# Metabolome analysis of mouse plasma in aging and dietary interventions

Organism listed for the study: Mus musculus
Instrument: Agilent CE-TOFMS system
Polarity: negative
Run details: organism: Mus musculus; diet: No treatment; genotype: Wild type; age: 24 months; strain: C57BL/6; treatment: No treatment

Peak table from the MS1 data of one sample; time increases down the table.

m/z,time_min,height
120.593,21.16,3.5e3
194.983,21.17,3.1e3
60.184,21.18,6.8e3
92.397,21.18,2.7e3
121.258,21.18,2.2e3
94.991,21.19,2.0e3
92.559,21.19,1.6e3
120.172,21.21,7.3e3
60.527,21.21,3.7e3
144.995,21.21,2.2e3
91.036,21.21,1.9e3
77.023,21.21,1.7e3
682.019,21.22,1.4e3
120.370,21.24,4.6e3
121.142,21.24,2.9e3
124.034,21.24,1.7e3
61.326,21.25,2.0e3
58.793,21.26,4.2e3
106.021,21.26,1.8e3
121.816,21.26,1.4e3
60.166,21.27,6.7e3
144.991,21.27,2.5e3
106.024,21.27,1.8e3
121.579,21.28,1.7e3
120.740,21.29,2.9e3
120.574,21.30,3.4e3
92.291,21.31,3.8e3
96.973,21.32,1.8e3
121.784,21.32,1.5e3
121.188,21.34,2.3e3
682.029,21.34,1.5e3
119.962,21.35,6.7e3
120.855,21.35,2.7e3
60.202,21.36,6.7e3
61.791,21.36,1.4e3
62.027,21.38,2.4e3
60.862,21.39,2.8e3
294.981,21.40,2.3e3
58.941,21.41,4.4e3
118.236,21.41,1.9e3
61.751,21.41,1.5e3
92.358,21.42,2.8e3
121.304,21.42,2.0e3
118.267,21.44,2.1e3
118.514,21.44,1.9e3
60.609,21.46,3.4e3
344.976,21.46,1.7e3
123.993,21.47,1.8e3
121.591,21.48,1.7e3
194.988,21.49,3.0e3
61.618,21.49,1.6e3
60.328,21.50,5.2e3
121.624,21.50,1.5e3
60.790,21.51,2.7e3
62.066,21.51,1.3e3
89.024,21.51,1.3e3
58.660,21.53,3.9e3
134.043,21.53,3.0e3
118.488,21.53,1.8e3
118.564,21.54,1.8e3
120.172,21.55,7.4e3
58.815,21.55,4.2e3
58.588,21.55,3.6e3
60.591,21.55,3.5e3
62.024,21.55,2.3e3
121.489,21.56,1.7e3
118.393,21.57,1.9e3
123.989,21.57,1.5e3
58.918,21.59,4.0e3
92.615,21.59,1.5e3
58.638,21.61,3.8e3
58.457,21.61,1.5e3
194.983,21.63,2.9e3
60.908,21.63,2.5e3
92.558,21.63,1.8e3
121.637,21.63,1.6e3
121.765,21.63,1.5e3
60.166,21.64,6.5e3
72.995,21.64,1.5e3
60.184,21.66,6.5e3
61.281,21.66,2.1e3
77.022,21.66,1.4e3
121.970,21.66,1.3e3
119.962,21.67,6.4e3
121.431,21.67,1.8e3
92.665,21.67,1.4e3
58.709,21.68,4.2e3
120.446,21.68,4.0e3
123.985,21.68,1.4e3
60.355,21.69,4.7e3
89.024,21.69,1.5e3
120.000,21.70,6.3e3
121.848,21.70,1.4e3
60.962,21.71,2.4e3
106.021,21.74,1.4e3
61.267,21.75,2.1e3
682.030,21.75,1.4e3
58.918,21.76,4.0e3
92.615,21.76,1.6e3
60.292,21.77,5.5e3
60.400,21.77,4.5e3
120.523,21.77,3.9e3
120.606,21.77,3.5e3
120.971,21.77,2.3e3
118.217,21.77,2.1e3
60.166,21.78,6.7e3
58.941,21.78,4.5e3
60.636,21.78,3.4e3
119.923,21.79,6.9e3
61.413,21.79,1.9e3
123.989,21.79,1.8e3
61.199,21.80,2.3e3
294.988,21.80,2.1e3
682.019,21.81,1.6e3
58.584,21.84,3.3e3
58.620,21.85,3.7e3
294.981,21.85,2.5e3
89.027,21.86,1.4e3
144.990,21.87,2.7e3
121.457,21.88,1.9e3
61.732,21.88,1.5e3
61.290,21.90,2.1e3
89.024,21.90,1.4e3
118.059,21.91,1.8e3
121.701,21.91,1.6e3
124.035,21.91,1.6e3
66.000,21.91,1.5e3
60.373,21.93,4.7e3
61.153,21.93,2.4e3
194.988,21.94,3.1e3
123.991,21.94,1.9e3
60.346,21.95,5.0e3
144.995,21.95,2.6e3
77.023,21.95,1.6e3
121.842,21.95,1.3e3
118.932,21.96,1.8e3
682.029,21.97,1.4e3
121.181,21.98,2.4e3
60.772,21.99,2.9e3
98.971,22.00,1.3e3
106.025,22.02,1.9e3
120.172,22.03,7.3e3
60.418,22.03,4.5e3
60.604,22.03,3.5e3
61.897,22.03,1.3e3
120.932,22.04,2.4e3
150.047,22.04,1.4e3
58.941,22.05,4.4e3
58.851,22.07,4.1e3
60.577,22.07,3.7e3
194.993,22.07,3.3e3
120.708,22.07,3.1e3
144.995,22.07,2.9e3
92.313,22.08,3.3e3
344.976,22.09,1.7e3
61.609,22.09,1.6e3
60.166,22.10,7.1e3
77.999,22.10,3.6e3
60.455,22.13,4.4e3
118.217,22.13,2.2e3
60.513,22.16,3.9e3
61.454,22.16,1.8e3
121.502,22.16,1.7e3
120.472,22.17,4.0e3
120.554,22.18,3.5e3
122.042,22.18,2.5e3
60.184,22.19,6.7e3
61.390,22.19,2.1e3
118.666,22.19,1.7e3
194.988,22.20,3.3e3
92.425,22.22,2.4e3
61.190,22.22,2.4e3
120.318,22.23,4.9e3
60.636,22.23,3.3e3
92.492,22.24,2.2e3
124.035,22.24,1.8e3
150.047,22.24,1.4e3
92.335,22.25,3.1e3
118.634,22.25,1.7e3
60.166,22.26,6.7e3
58.802,22.26,4.0e3
121.142,22.26,2.6e3
120.894,22.26,2.5e3
118.932,22.26,1.6e3
682.020,22.26,1.5e3
61.833,22.26,1.4e3
118.527,22.27,1.7e3
92.162,22.28,5.7e3
121.175,22.28,2.4e3
121.854,22.28,1.4e3
77.999,22.29,4.0e3
60.482,22.29,4.0e3
118.805,22.29,1.6e3
89.024,22.29,1.4e3
194.983,22.30,2.8e3
121.778,22.32,1.4e3
120.338,22.33,4.8e3
61.208,22.33,2.2e3
106.023,22.33,1.8e3
58.825,22.34,4.2e3
121.181,22.35,2.5e3
118.305,22.36,2.1e3
92.257,22.37,3.7e3
118.033,22.37,1.7e3
118.983,22.37,1.7e3
123.993,22.38,1.7e3
121.714,22.39,1.5e3
60.813,22.40,2.7e3
60.885,22.40,2.6e3
61.326,22.42,2.1e3
118.590,22.42,1.9e3
94.992,22.42,1.8e3
118.153,22.43,2.0e3
120.408,22.44,4.3e3
58.744,22.44,4.2e3
61.185,22.44,2.5e3
124.039,22.45,1.6e3
58.941,22.46,4.5e3
92.291,22.47,3.4e3
61.381,22.47,1.9e3
58.722,22.48,4.3e3
60.953,22.48,2.4e3
124.035,22.48,1.7e3
120.990,22.49,2.4e3
62.066,22.49,1.4e3
60.604,22.50,3.5e3
118.964,22.50,1.7e3
119.961,22.53,6.4e3
61.112,22.53,2.9e3
123.989,22.54,1.6e3
121.791,22.54,1.3e3
118.666,22.55,1.6e3
120.843,22.56,2.6e3
118.716,22.56,1.7e3
58.807,22.57,4.3e3
58.731,22.57,4.1e3
194.983,22.57,2.8e3
60.812,22.58,2.9e3
118.526,22.59,1.9e3
144.990,22.61,2.6e3
77.022,22.61,1.8e3
106.021,22.62,1.8e3
120.689,22.64,3.0e3
92.503,22.64,2.0e3
58.891,22.65,4.0e3
118.425,22.65,2.1e3
294.987,22.65,2.0e3
60.166,22.67,6.7e3
92.553,22.67,1.7e3
120.331,22.68,4.7e3
60.396,22.69,4.5e3
61.828,22.71,1.4e3
60.500,22.72,3.9e3
121.726,22.74,1.6e3
61.194,22.75,2.4e3
121.316,22.75,2.0e3
150.047,22.75,1.6e3
120.542,22.76,3.5e3
106.024,22.76,1.9e3
194.988,22.77,3.1e3
62.094,22.77,1.3e3
120.618,22.79,3.4e3
92.224,22.81,4.1e3
294.987,22.81,2.1e3
60.166,22.82,6.6e3
60.184,22.82,6.5e3
58.811,22.82,4.0e3
61.117,22.82,2.6e3
152.058,22.82,1.6e3
92.648,22.82,1.4e3
89.027,22.82,1.3e3
61.609,22.83,1.6e3
124.034,22.83,1.6e3
58.838,22.85,4.0e3
60.618,22.86,3.3e3
118.602,22.88,1.7e3
61.837,22.88,1.5e3
94.992,22.89,1.8e3
58.502,22.91,2.0e3
118.254,22.92,2.0e3
121.726,22.92,1.5e3
89.024,22.92,1.3e3
123.989,22.93,1.7e3
118.938,22.94,1.8e3
61.618,22.94,1.6e3
92.268,22.95,3.4e3
121.406,22.95,1.9e3
61.737,22.95,1.4e3
92.430,22.96,2.5e3
121.181,22.97,2.6e3
60.166,22.98,6.7e3
92.615,22.99,1.5e3
120.753,23.01,2.9e3
121.463,23.01,1.8e3
120.894,23.02,2.5e3
61.700,23.02,1.5e3
120.957,23.03,2.3e3
75.983,23.03,2.0e3
62.103,23.03,1.4e3
60.446,23.04,4.2e3
118.400,23.04,1.8e3
121.143,23.05,2.7e3
121.213,23.05,2.3e3
121.688,23.05,1.5e3
61.828,23.05,1.5e3
120.549,23.06,3.7e3
121.226,23.06,2.3e3
118.932,23.06,1.8e3
118.901,23.06,1.7e3
118.957,23.06,1.7e3
150.047,23.06,1.6e3
62.061,23.06,1.4e3
92.313,23.07,3.1e3
120.983,23.07,2.3e3
121.662,23.07,1.6e3
118.691,23.08,1.7e3
121.983,23.08,1.4e3
122.042,23.10,2.7e3
61.226,23.10,2.2e3
60.482,23.11,4.1e3
121.515,23.11,1.7e3
92.257,23.12,3.9e3
61.189,23.12,2.4e3
118.260,23.12,1.9e3
61.915,23.12,1.3e3
65.998,23.13,1.3e3
58.793,23.14,4.4e3
77.024,23.14,2.7e3
91.037,23.14,2.6e3
58.971,23.15,4.3e3
92.224,23.15,4.2e3
60.708,23.15,3.1e3
682.025,23.15,1.5e3
121.739,23.15,1.4e3
178.072,23.16,1.3e3
60.953,23.17,2.4e3
121.765,23.18,1.5e3
92.301,23.20,3.6e3
118.647,23.20,1.7e3
58.646,23.21,3.7e3
92.335,23.21,2.9e3
123.990,23.21,1.6e3
89.027,23.21,1.3e3
92.380,23.22,2.7e3
106.021,23.23,1.8e3
93.108,23.23,1.3e3
92.576,23.24,1.8e3
61.618,23.24,1.6e3
60.672,23.25,3.4e3
62.024,23.25,2.4e3
144.995,23.25,2.2e3
118.128,23.25,1.9e3
92.548,23.25,1.9e3
121.470,23.25,1.8e3
118.615,23.25,1.7e3
62.061,23.25,1.5e3
65.998,23.25,1.4e3
61.920,23.25,1.4e3
60.695,23.26,3.2e3
121.521,23.26,1.7e3
92.492,23.27,2.0e3
119.987,23.28,6.2e3
58.936,23.28,4.3e3
120.766,23.28,2.7e3
150.043,23.28,1.4e3
120.485,23.30,3.8e3
682.020,23.30,1.4e3
60.184,23.31,6.7e3
118.084,23.31,1.8e3
124.039,23.32,1.5e3
120.733,23.34,3.1e3
92.688,23.34,1.4e3
58.967,23.36,4.3e3
58.838,23.36,3.9e3
61.399,23.36,1.9e3
61.865,23.36,1.5e3
121.958,23.36,1.3e3
144.990,23.37,2.6e3
121.213,23.37,2.4e3
61.181,23.37,2.3e3
60.166,23.38,6.8e3
120.242,23.38,5.6e3
92.217,23.38,4.4e3
58.784,23.38,4.0e3
60.473,23.38,4.0e3
92.469,23.38,2.1e3
118.691,23.38,1.7e3
118.793,23.38,1.6e3
61.957,23.38,1.3e3
61.253,23.41,2.3e3
61.869,23.41,1.4e3
60.495,23.42,4.0e3
91.035,23.42,1.6e3
60.817,23.43,3.0e3
60.844,23.44,2.6e3
123.993,23.45,1.8e3
106.021,23.45,1.7e3
120.280,23.46,5.3e3
121.303,23.46,2.0e3
344.976,23.46,1.7e3
